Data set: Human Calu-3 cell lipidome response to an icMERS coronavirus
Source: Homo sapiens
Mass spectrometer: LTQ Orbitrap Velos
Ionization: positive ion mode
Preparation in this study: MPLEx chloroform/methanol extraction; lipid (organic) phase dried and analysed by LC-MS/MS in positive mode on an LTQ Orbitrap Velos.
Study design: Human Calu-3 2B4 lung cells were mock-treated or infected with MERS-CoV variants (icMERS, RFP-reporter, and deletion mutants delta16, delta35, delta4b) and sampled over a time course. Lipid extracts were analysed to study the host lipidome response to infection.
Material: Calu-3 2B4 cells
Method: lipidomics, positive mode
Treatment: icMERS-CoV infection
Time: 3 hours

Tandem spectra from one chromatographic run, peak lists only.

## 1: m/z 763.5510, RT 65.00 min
183.9986:100 / 185.0574:21 / 389.4600:10 / 393.3907:8 / 407.4641:21 / 578.5686:36 / 621.8493:8 / 622.7578:36 / 639.7234:14 / 664.5756:20 / 665.7026:10 / 744.8466:11 / 745.8110:22 / 746.7059:7

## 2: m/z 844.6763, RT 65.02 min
183.9574:100 / 185.0414:15 / 659.7462:2 / 660.6719:21 / 785.8002:7 / 786.7005:22 / 787.6949:8 / 826.8966:2 / 827.8176:9

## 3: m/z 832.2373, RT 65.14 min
149.0451:26 / 184.0736:21 / 221.0847:46 / 225.0432:14 / 239.0955:12 / 266.9994:11 / 281.0516:47 / 285.0102:17 / 299.0621:29 / 341.0181:27 / 355.0704:100 / 359.0291:17 / 400.9850:12 / 415.0375:23

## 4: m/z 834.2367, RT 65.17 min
149.0449:48 / 164.0084:26 / 221.0844:66 / 225.0428:21 / 281.0512:55 / 282.0519:23 / 283.0483:21 / 285.0097:22 / 299.0615:36 / 341.0175:25 / 355.0699:100 / 356.0704:51 / 357.0677:69 / 791.5935:25

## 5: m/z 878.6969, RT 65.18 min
183.9843:100 / 592.5334:3 / 695.7142:3 / 737.7586:41 / 817.9097:3 / 818.7367:34 / 819.7833:28

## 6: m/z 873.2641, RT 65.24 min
184.0032:94 / 184.9850:19 / 185.9655:13 / 599.6048:100 / 687.7344:61 / 688.7472:20 / 812.9166:20 / 813.6788:64 / 814.7272:51 / 829.8047:17 / 830.8027:13 / 854.9153:45 / 855.7896:31 / 856.6652:11

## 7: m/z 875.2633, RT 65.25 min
599.7269:4 / 600.6866:6 / 601.6070:26 / 689.7270:18 / 690.7723:14 / 733.7900:11 / 734.7618:7 / 751.6562:3 / 815.6697:100 / 816.7505:53 / 831.7195:9 / 832.7361:7 / 856.7355:5 / 857.8055:6

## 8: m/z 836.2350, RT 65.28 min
120.9661:30 / 149.0450:58 / 164.0084:37 / 221.0847:61 / 222.0854:27 / 223.0811:35 / 281.0517:42 / 283.0487:43 / 299.0620:28 / 355.0704:58 / 356.0708:49 / 357.0680:100 / 358.0685:38 / 359.0635:27

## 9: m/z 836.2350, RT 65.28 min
281.0290:19 / 282.0206:12 / 283.0209:19 / 355.0607:53 / 356.0732:49 / 357.0746:100 / 358.0710:42 / 359.0806:27 / 476.5139:20 / 505.1339:16 / 776.7191:14 / 777.6703:20 / 792.7077:53 / 793.7271:22

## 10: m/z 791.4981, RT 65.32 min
183.9868:12 / 322.0018:20 / 417.4334:49 / 435.4163:100 / 605.6522:8 / 606.6089:51 / 645.7192:5 / 649.6921:15 / 650.6508:9 / 667.6724:7 / 693.7372:4 / 772.8366:3 / 773.8183:8 / 774.4656:12

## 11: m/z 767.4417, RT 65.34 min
184.0365:7 / 340.0406:19 / 375.4083:39 / 393.4282:100 / 620.7758:10 / 626.7197:11 / 642.7617:13 / 647.7712:10 / 668.6856:7 / 669.6186:24 / 707.6155:23 / 708.6657:13 / 749.8907:22 / 750.5660:20

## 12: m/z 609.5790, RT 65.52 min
97.1011:3 / 111.1168:2 / 268.3003:100 / 269.3033:34 / 286.3107:14 / 287.3142:5 / 340.3579:30 / 341.3610:13 / 590.6237:28 / 591.6276:33

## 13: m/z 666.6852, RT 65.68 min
267.2808:6 / 311.3636:27 / 327.2259:6 / 473.0024:5 / 542.5587:9 / 554.5143:9 / 606.6490:9 / 608.7360:23 / 609.5666:28 / 610.4589:65 / 630.9429:7 / 647.7076:5 / 648.7263:100 / 649.5536:35

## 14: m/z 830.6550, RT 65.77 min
124.9999:3 / 184.0733:100 / 185.0770:15 / 186.0778:4 / 281.1725:7 / 689.6444:20 / 830.6624:25

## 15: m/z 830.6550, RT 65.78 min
184.0446:4 / 689.7645:100

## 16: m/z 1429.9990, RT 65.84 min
573.6608:26 / 575.6542:43 / 576.6864:100 / 577.6729:37 / 602.6694:47 / 603.6519:19 / 604.7523:25 / 1095.2164:18 / 1345.1528:18 / 1367.9840:18 / 1369.1212:27 / 1370.1437:34 / 1412.1757:91 / 1416.9833:21

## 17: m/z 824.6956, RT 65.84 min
101.0595:2 / 111.0440:4 / 124.9998:3 / 129.0547:3 / 146.9819:23 / 184.0733:100 / 185.0771:8 / 186.0781:3 / 549.4875:18 / 619.6024:21 / 641.5861:11 / 765.5765:45

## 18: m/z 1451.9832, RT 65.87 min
575.6837:27 / 576.6677:26 / 601.6669:26 / 602.6712:31 / 603.6802:9 / 847.6652:9 / 848.6757:13 / 849.6725:79 / 850.6272:84 / 851.6221:21 / 875.6610:78 / 876.6188:100 / 877.6034:35 / 878.6090:14

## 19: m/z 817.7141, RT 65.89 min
184.0376:100 / 185.0258:6 / 676.7615:5 / 693.7861:3 / 799.8892:11

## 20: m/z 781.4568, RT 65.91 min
340.0273:19 / 389.4354:44 / 407.4429:100 / 764.2901:22

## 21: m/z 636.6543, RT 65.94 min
95.0853:2 / 97.1010:2 / 266.2843:75 / 267.2877:100 / 268.2908:32 / 284.2947:12 / 285.2981:16 / 286.3012:6 / 368.3891:14 / 369.3919:33 / 370.3954:19 / 617.6428:10 / 618.6457:99 / 636.6519:7

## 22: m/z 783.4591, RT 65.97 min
293.3452:4 / 339.9993:22 / 341.0779:8 / 342.0573:17 / 389.4095:38 / 390.4799:23 / 407.4135:100 / 408.4538:61 / 409.4849:95 / 599.5678:5 / 723.5865:29 / 724.6378:16 / 764.8901:7 / 766.3016:61

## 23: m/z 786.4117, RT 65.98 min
124.9998:3 / 184.0733:100 / 313.2753:2 / 339.2893:12 / 367.3212:5 / 392.2918:5 / 395.3516:25 / 786.4144:13

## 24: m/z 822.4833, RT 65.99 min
183.9633:100 / 551.5840:2 / 637.5958:3 / 639.6599:5 / 681.6099:5 / 698.7636:3 / 699.6656:2 / 724.5826:5 / 763.5540:66 / 779.6232:30 / 804.6989:10 / 805.6105:6

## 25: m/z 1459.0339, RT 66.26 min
575.6440:16 / 589.7112:17 / 839.6904:14 / 853.5548:68 / 857.6722:29 / 867.5813:73 / 871.5933:82 / 879.5486:33 / 881.5975:17 / 884.7081:16 / 885.6493:100 / 897.6279:22 / 899.6367:19 / 1441.5330:20

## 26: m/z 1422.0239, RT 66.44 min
547.6035:14 / 549.5530:7 / 573.5803:22 / 575.4726:35 / 601.6619:14 / 821.4711:52 / 827.4567:21 / 845.4598:24 / 847.4894:73 / 849.4482:100 / 855.5074:14 / 873.5117:39 / 875.5061:59 / 1422.0220:60

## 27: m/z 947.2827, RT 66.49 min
782.7453:15 / 864.7090:16 / 865.8000:47 / 870.9625:24 / 873.0447:12 / 874.3030:12 / 885.1096:20 / 886.9694:23 / 887.8902:45 / 888.7698:54 / 911.1378:17 / 912.0649:20 / 928.8169:100 / 929.7629:100

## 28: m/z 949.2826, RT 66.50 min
581.7449:16 / 583.4939:21 / 766.8373:24 / 864.8118:38 / 866.7821:46 / 873.8320:19 / 875.1010:24 / 889.8448:20 / 890.8618:19 / 906.1597:29 / 913.9839:26 / 919.5056:38 / 930.8951:75 / 931.9496:100

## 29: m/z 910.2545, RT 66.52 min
149.0449:74 / 184.0732:46 / 221.0845:97 / 223.0812:42 / 225.0432:42 / 281.0511:51 / 283.0484:46 / 341.0177:59 / 342.0186:48 / 343.0160:87 / 355.0700:69 / 356.0706:53 / 357.0677:100 / 361.0267:56

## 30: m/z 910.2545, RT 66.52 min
341.0491:14 / 341.9964:14 / 343.0435:21 / 355.1044:30 / 356.0794:31 / 357.0775:48 / 358.0749:20 / 359.0537:17 / 429.1126:44 / 430.1501:52 / 431.1425:100 / 432.1369:48 / 433.1313:42 / 893.1398:17

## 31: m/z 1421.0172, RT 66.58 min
827.5896:33 / 845.6079:38 / 846.7407:40 / 847.5869:59 / 848.5599:41 / 849.5109:40 / 854.5612:30 / 871.6788:39 / 872.5822:47 / 873.5020:97 / 875.6158:38 / 1361.6028:31 / 1402.3311:75 / 1403.2400:100

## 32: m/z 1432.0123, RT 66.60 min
575.7670:27 / 577.6248:31 / 603.7306:45 / 849.7094:49 / 853.7014:52 / 857.6664:64 / 883.8064:28 / 1130.1389:34 / 1358.5493:29 / 1371.2921:33 / 1388.1224:29 / 1413.3779:33 / 1414.4716:100 / 1415.4724:56

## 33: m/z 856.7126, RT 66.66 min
183.9789:100 / 184.9590:4 / 592.5594:2 / 715.7204:17 / 838.9062:4

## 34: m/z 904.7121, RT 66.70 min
183.9706:100 / 577.6728:8 / 578.5548:5 / 603.6630:6 / 605.5836:10 / 628.6557:6 / 629.6840:11 / 763.8419:7 / 844.6647:79 / 845.7178:55 / 868.8782:5 / 885.9394:8 / 886.8494:21 / 887.8322:26

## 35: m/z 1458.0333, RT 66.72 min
602.7660:32 / 603.7473:65 / 604.7429:31 / 851.6354:41 / 852.5533:58 / 853.5764:39 / 857.5443:100 / 869.6693:28 / 875.5930:45 / 878.6422:25 / 880.7410:38 / 881.6157:30 / 1400.2706:31 / 1440.2954:77

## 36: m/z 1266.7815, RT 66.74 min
324.8972:15 / 534.1147:20 / 811.9882:19 / 915.6861:15 / 1152.2034:20 / 1166.2583:24 / 1177.0543:16 / 1206.2499:45 / 1207.5640:24 / 1208.2264:53 / 1236.1307:38 / 1249.2224:71 / 1250.1893:100 / 1251.0265:17

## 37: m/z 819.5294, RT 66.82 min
183.9697:24 / 184.9841:5 / 321.9712:16 / 445.5213:56 / 463.4921:100 / 634.6434:7 / 673.7170:14 / 678.7874:3 / 695.7262:19 / 759.6917:4 / 760.6222:2 / 800.6376:4 / 801.9520:13 / 802.7228:9

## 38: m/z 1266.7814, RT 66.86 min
582.5151:20 / 833.1662:31 / 912.0642:27 / 952.8503:18 / 956.8419:19 / 1102.7206:17 / 1204.0555:32 / 1205.4150:44 / 1207.0398:83 / 1231.1672:28 / 1248.0867:82 / 1249.1075:100 / 1249.7864:44 / 1257.2052:37

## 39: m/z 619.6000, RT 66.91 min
135.0278:7 / 149.1502:5 / 163.0737:6 / 177.1242:5 / 219.1858:6 / 268.3014:14 / 297.3015:7 / 345.3996:53 / 363.4101:100 / 368.4525:24 / 369.4496:10 / 373.4369:11 / 391.4469:24 / 601.6879:15

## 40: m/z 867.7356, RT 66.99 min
124.9996:5 / 146.9819:38 / 164.0090:5 / 184.0735:100 / 185.0768:11 / 207.9984:5 / 599.5000:4 / 662.6850:7 / 683.6519:4 / 684.6627:85 / 704.6704:3 / 726.6503:3 / 743.6224:3 / 808.6550:49

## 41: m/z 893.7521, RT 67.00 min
123.9429:4 / 124.9996:6 / 146.9820:20 / 151.1315:4 / 152.9551:5 / 163.0927:4 / 184.0732:100 / 185.0766:11 / 185.8752:4 / 296.9128:4 / 336.2520:5 / 459.2988:5 / 610.5401:5 / 778.6904:5

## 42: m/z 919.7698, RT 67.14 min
141.0566:4 / 146.9820:7 / 168.8756:4 / 184.0733:100 / 185.0768:6 / 293.8058:4 / 392.1600:4 / 397.8334:4 / 526.3769:4 / 639.1397:12 / 687.9190:4 / 765.7020:4 / 777.9348:6 / 832.6063:9

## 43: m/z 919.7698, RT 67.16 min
550.6372:17 / 637.3928:18 / 639.0844:40 / 663.7592:19 / 735.8749:28 / 831.7694:32 / 832.8417:34 / 837.8836:34 / 859.8669:100 / 860.7389:72 / 861.7695:43 / 901.0609:47 / 901.9760:98 / 902.9939:18

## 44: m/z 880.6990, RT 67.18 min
183.9987:55 / 579.5872:20 / 580.5882:55 / 581.5771:62 / 603.6658:22 / 604.6658:76 / 605.6498:100 / 739.7576:4 / 819.8242:7 / 820.7534:84 / 821.7321:63 / 861.7812:3 / 862.9691:9 / 863.8011:22

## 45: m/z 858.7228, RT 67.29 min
184.0228:100 / 185.0048:21 / 186.0045:8 / 281.1559:7 / 575.5028:7 / 576.5148:4 / 599.6896:4 / 600.7308:3 / 601.5900:11 / 602.6100:6 / 717.7885:19 / 798.7411:3 / 815.5505:4 / 840.8629:8

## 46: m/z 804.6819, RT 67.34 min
183.9909:100 / 184.9891:4 / 605.5887:30 / 619.6016:3 / 663.7582:4 / 745.5214:3 / 785.9269:2 / 786.8282:5

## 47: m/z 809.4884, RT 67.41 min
340.0079:16 / 417.4475:52 / 434.3181:2 / 435.4647:100 / 792.2816:16

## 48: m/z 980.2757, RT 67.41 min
147.0656:28 / 149.0450:82 / 221.0847:92 / 225.0429:48 / 281.0515:100 / 282.0519:33 / 299.0619:63 / 341.0180:88 / 342.0186:40 / 355.0702:71 / 356.0709:42 / 359.0291:52 / 360.0295:28 / 415.0371:33

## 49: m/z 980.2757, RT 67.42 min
147.0658:23 / 149.0451:60 / 207.0326:20 / 221.0847:85 / 225.0431:43 / 239.0955:22 / 281.0516:100 / 285.0101:24 / 299.0620:62 / 341.0181:92 / 355.0703:83 / 359.0291:58 / 415.0374:44 / 429.0889:23

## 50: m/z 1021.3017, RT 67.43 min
614.7054:33 / 658.8646:34 / 659.7684:36 / 773.8128:22 / 852.6943:34 / 880.0416:25 / 937.7861:30 / 948.1719:21 / 962.6674:52 / 963.8351:41 / 985.8619:25 / 987.2621:27 / 1004.0636:95 / 1004.9766:100

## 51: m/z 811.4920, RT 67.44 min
146.9818:80 / 164.0081:8 / 184.0734:100 / 185.0764:7 / 278.1200:6 / 418.3137:6 / 466.5230:6 / 605.5508:19 / 606.5500:9 / 627.5281:21 / 628.5416:11 / 741.4242:6 / 751.5318:8 / 786.8460:6

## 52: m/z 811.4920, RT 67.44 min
184.1117:13 / 340.0540:15 / 417.4960:40 / 418.4886:38 / 419.4910:32 / 435.5128:87 / 436.4982:79 / 437.5060:76 / 627.6936:13 / 751.5810:100 / 752.6617:64 / 767.7818:18 / 793.7748:36 / 794.6386:20

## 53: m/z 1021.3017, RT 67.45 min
585.7172:19 / 612.7657:21 / 613.7336:41 / 630.4861:30 / 658.7802:48 / 659.7169:27 / 878.9135:18 / 936.7546:25 / 960.9419:21 / 961.9656:32 / 962.9451:14 / 1003.0134:98 / 1003.9491:100 / 1012.7716:24

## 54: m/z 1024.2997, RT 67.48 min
854.0564:15 / 878.9058:39 / 879.9137:22 / 893.0994:29 / 911.2398:18 / 936.9602:16 / 964.1730:33 / 965.0010:30 / 965.9971:16 / 988.2905:16 / 989.0120:18 / 997.9197:37 / 1006.0837:100 / 1007.1745:79

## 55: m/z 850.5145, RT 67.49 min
95.0854:2 / 97.1008:2 / 146.9819:28 / 164.0083:2 / 184.0734:100 / 185.0769:3 / 274.9685:5 / 398.9967:2 / 400.9976:6 / 576.5042:4 / 645.6172:14 / 667.6008:10 / 674.9456:4 / 791.5933:34

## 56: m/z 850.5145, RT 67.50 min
183.9467:4 / 551.6167:4 / 576.5886:9 / 577.6450:5 / 651.6883:7 / 667.7857:3 / 709.5977:3 / 752.7420:3 / 790.6240:3 / 791.6702:100 / 792.6808:2 / 807.7836:5 / 832.2728:3 / 832.9948:5

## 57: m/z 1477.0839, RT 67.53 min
601.5787:36 / 602.6569:34 / 855.5087:7 / 858.5632:6 / 873.5309:17 / 874.5607:22 / 875.5438:99 / 876.5410:100 / 877.6204:7 / 878.6462:8 / 882.5708:7 / 899.6158:10 / 900.5978:12 / 901.5959:7

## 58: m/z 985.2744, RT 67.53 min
149.0450:100 / 221.0846:100 / 225.0432:49 / 281.0513:67 / 282.0518:52 / 283.0486:72 / 299.0619:46 / 301.0595:54 / 341.0171:43 / 342.0182:44 / 343.0151:81 / 355.0699:45 / 357.0676:58 / 361.0258:43

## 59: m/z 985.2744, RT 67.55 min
281.0150:53 / 282.1080:43 / 283.0323:63 / 357.0870:47 / 358.0821:40 / 430.1387:60 / 431.1357:100 / 432.1290:90 / 433.1262:45 / 504.1921:37 / 505.1794:65 / 506.1829:77 / 507.1619:41 / 968.1264:43

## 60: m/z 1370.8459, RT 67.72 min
367.1658:23 / 601.4581:19 / 743.6682:25 / 783.7145:35 / 1115.5468:21 / 1207.9573:21 / 1286.3159:19 / 1310.2732:38 / 1312.2224:81 / 1314.3179:22 / 1335.8967:48 / 1342.5801:30 / 1353.2622:52 / 1354.1582:100

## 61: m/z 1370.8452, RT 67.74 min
325.3540:16 / 748.7887:14 / 796.5181:18 / 823.7197:18 / 1041.7843:21 / 1139.2150:15 / 1176.7959:17 / 1241.9052:12 / 1274.3982:17 / 1308.6879:15 / 1310.5464:28 / 1311.5476:23 / 1325.2250:14 / 1353.1233:100

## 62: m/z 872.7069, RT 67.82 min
183.9909:100 / 589.6033:2 / 601.5998:2 / 608.6660:2 / 687.7062:13 / 812.8081:5 / 813.7328:8 / 814.7510:2 / 837.8864:2 / 854.0276:5 / 854.8597:14 / 855.5777:7

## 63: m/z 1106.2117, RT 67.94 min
296.3317:7 / 297.3349:5 / 535.6020:2 / 552.6091:57 / 553.6117:100 / 554.6144:47 / 555.6160:6

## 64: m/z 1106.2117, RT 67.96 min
552.9425:85 / 553.6713:100 / 554.5087:37

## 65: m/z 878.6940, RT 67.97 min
146.9820:17 / 184.0735:67 / 274.9700:2 / 604.5391:3 / 673.6492:29 / 695.6312:20 / 819.6245:100 / 878.6990:33

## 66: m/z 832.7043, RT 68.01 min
184.0248:100 / 185.0130:24 / 186.0384:10 / 355.1111:4 / 633.7801:5 / 647.7827:3 / 649.7729:3 / 690.7786:3 / 691.7764:31 / 745.6557:3 / 772.5344:3 / 773.6970:9 / 814.8012:12 / 815.7450:4

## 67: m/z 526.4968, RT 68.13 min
268.3003:1 / 269.3033:2 / 296.3312:1 / 297.3348:2 / 507.5706:2 / 526.4983:100

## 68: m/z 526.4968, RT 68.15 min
507.6774:38 / 508.5691:100 / 509.5647:95

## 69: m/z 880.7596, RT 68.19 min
184.0170:2 / 553.5569:7 / 579.5616:47 / 581.5759:13 / 605.6583:100 / 607.5281:2 / 820.7441:4 / 821.7356:3 / 863.6699:13

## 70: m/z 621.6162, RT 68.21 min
141.0399:31 / 155.0559:34 / 169.0994:37 / 183.1388:30 / 197.1729:39 / 211.1499:34 / 225.2034:39 / 239.1957:62 / 253.2175:31 / 297.2842:59 / 309.3253:65 / 347.3892:80 / 365.3313:100 / 603.6260:32

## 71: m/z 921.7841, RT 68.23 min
95.0854:4 / 109.1014:4 / 124.9998:6 / 146.9818:20 / 184.0733:100 / 185.0775:4 / 247.2043:3 / 296.3307:12 / 370.4047:4 / 427.1637:2 / 534.5934:4 / 535.5349:3 / 552.6082:61 / 738.6353:3

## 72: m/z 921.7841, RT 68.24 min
551.5361:17 / 552.6898:100 / 637.4560:6 / 639.3500:6 / 647.6097:46 / 648.5353:41 / 737.8306:15 / 738.8200:18 / 861.7238:77 / 862.7271:85 / 863.7281:7 / 902.9601:7 / 903.9133:14 / 904.9276:7

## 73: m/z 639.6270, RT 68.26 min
173.0883:9 / 201.1438:37 / 219.0394:5 / 283.3185:8 / 351.3527:6 / 353.3785:6 / 387.1931:5 / 579.5641:14 / 580.3741:8 / 581.6458:9 / 583.5171:12 / 603.5128:6 / 621.6782:100 / 622.6287:29

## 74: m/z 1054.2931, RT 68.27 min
147.0658:19 / 149.0450:58 / 221.0846:87 / 225.0430:44 / 239.0954:25 / 266.9991:19 / 281.0514:82 / 285.0100:30 / 299.0619:52 / 341.0180:62 / 355.0702:100 / 359.0290:38 / 400.9845:20 / 415.0374:33

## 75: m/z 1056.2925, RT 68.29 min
147.0657:25 / 149.0449:67 / 221.0845:100 / 225.0429:48 / 239.0952:27 / 281.0513:76 / 282.0518:26 / 285.0097:30 / 299.0615:53 / 341.0179:57 / 355.0703:86 / 356.0702:35 / 357.0678:39 / 359.0292:37

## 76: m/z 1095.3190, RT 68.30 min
331.2313:19 / 388.1008:29 / 490.4284:22 / 633.6029:47 / 711.8912:20 / 785.5994:22 / 1021.0024:28 / 1034.2609:43 / 1036.4541:55 / 1037.2996:23 / 1050.1588:19 / 1052.1038:21 / 1078.0106:100 / 1079.1044:78

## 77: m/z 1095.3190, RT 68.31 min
388.0844:20 / 389.1273:17 / 490.3611:74 / 518.4829:19 / 729.7045:17 / 772.2551:18 / 1007.2374:21 / 1034.2238:17 / 1034.9506:20 / 1035.8940:20 / 1037.1628:18 / 1051.2920:17 / 1077.2026:100 / 1078.1652:48

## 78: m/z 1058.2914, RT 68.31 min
147.0658:41 / 149.0450:100 / 221.0845:73 / 222.0851:32 / 223.0815:29 / 225.0429:55 / 281.0514:78 / 282.0518:38 / 283.0489:37 / 285.0102:44 / 287.0073:31 / 299.0615:44 / 301.0586:30 / 341.0182:30

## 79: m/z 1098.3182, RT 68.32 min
390.1261:29 / 426.0797:25 / 634.6440:21 / 635.6462:32 / 712.7451:33 / 927.8320:20 / 1013.8182:32 / 1023.5128:19 / 1038.3055:44 / 1039.8744:38 / 1062.0587:29 / 1080.1057:100 / 1081.0299:79 / 1081.8018:30

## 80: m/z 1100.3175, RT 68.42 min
490.3868:72 / 518.4792:14 / 548.8024:12 / 878.9299:10 / 1026.2192:11 / 1039.8405:44 / 1040.9371:33 / 1041.8518:12 / 1054.3973:9 / 1056.6538:12 / 1065.1295:11 / 1082.0576:100 / 1083.0385:57 / 1091.4529:13

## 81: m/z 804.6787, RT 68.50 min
183.9630:100 / 520.5754:7 / 521.5863:16 / 522.5579:36 / 533.5013:22 / 540.6074:9 / 547.4993:14 / 549.5287:9 / 561.5283:8 / 605.6079:36 / 663.5803:7 / 745.5645:7 / 786.8417:33 / 787.8190:12

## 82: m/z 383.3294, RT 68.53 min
81.1050:8 / 157.0711:14 / 211.1715:5 / 247.2340:11 / 253.2139:9 / 285.3056:6 / 301.3509:8 / 323.1960:19 / 325.3251:9 / 327.1296:60 / 328.1936:6 / 341.3455:6 / 365.3614:100 / 366.3685:13

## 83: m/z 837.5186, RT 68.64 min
340.0220:15 / 445.5281:55 / 463.5261:100 / 652.6618:3 / 777.7404:5 / 778.7197:25 / 793.7609:2 / 818.9072:2 / 819.8795:5 / 820.5934:9

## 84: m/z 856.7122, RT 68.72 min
183.9943:100 / 592.5457:3 / 771.7317:5 / 796.7321:3 / 838.8568:3 / 839.8657:2

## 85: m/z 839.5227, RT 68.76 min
341.1568:8 / 445.5051:30 / 463.5530:47 / 563.6844:12 / 564.7229:28 / 654.6803:20 / 762.7410:13 / 779.7870:30 / 780.7419:100 / 792.6202:25 / 795.6479:8 / 796.7042:12 / 821.8895:34 / 822.7211:29

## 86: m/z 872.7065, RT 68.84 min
183.9891:100 / 543.6024:5 / 615.5403:6 / 619.6407:11 / 645.5863:8 / 673.6701:4 / 687.7476:13 / 731.8179:4 / 812.7868:6 / 813.7955:10 / 814.7670:3 / 853.9368:5 / 854.8894:17 / 855.7670:13

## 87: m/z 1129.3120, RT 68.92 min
149.0449:67 / 207.0322:25 / 221.0844:100 / 225.0428:56 / 239.0949:30 / 281.0512:79 / 282.0518:25 / 285.0097:28 / 299.0617:49 / 341.0175:69 / 342.0185:27 / 355.0698:84 / 356.0708:28 / 359.0287:45

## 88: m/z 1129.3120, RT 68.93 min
149.0448:61 / 221.0843:100 / 225.0428:51 / 239.0950:26 / 281.0508:78 / 282.0515:23 / 285.0096:34 / 299.0614:48 / 341.0177:70 / 342.0181:30 / 355.0697:82 / 356.0705:37 / 359.0284:45 / 415.0359:22

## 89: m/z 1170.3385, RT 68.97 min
325.2010:21 / 546.5303:41 / 854.7344:21 / 919.7358:51 / 931.9649:23 / 1083.3199:23 / 1109.2599:34 / 1111.0145:63 / 1113.3748:22 / 1127.1697:35 / 1128.0565:21 / 1153.2938:100 / 1154.2953:54 / 1162.1107:34

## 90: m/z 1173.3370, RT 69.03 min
246.1196:28 / 532.5549:40 / 546.5417:24 / 823.6326:30 / 862.8550:26 / 920.0303:71 / 1024.1421:24 / 1089.0552:46 / 1110.9099:26 / 1113.1191:59 / 1114.6841:36 / 1135.4718:42 / 1155.0500:100 / 1156.1307:77

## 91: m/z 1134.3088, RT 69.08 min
149.0448:100 / 221.0849:100 / 222.0854:51 / 223.0809:57 / 225.0425:61 / 281.0502:65 / 283.0500:76 / 341.0188:73 / 343.0160:62 / 356.0697:55 / 357.0674:89 / 361.0263:55 / 553.6124:50 / 581.6440:50
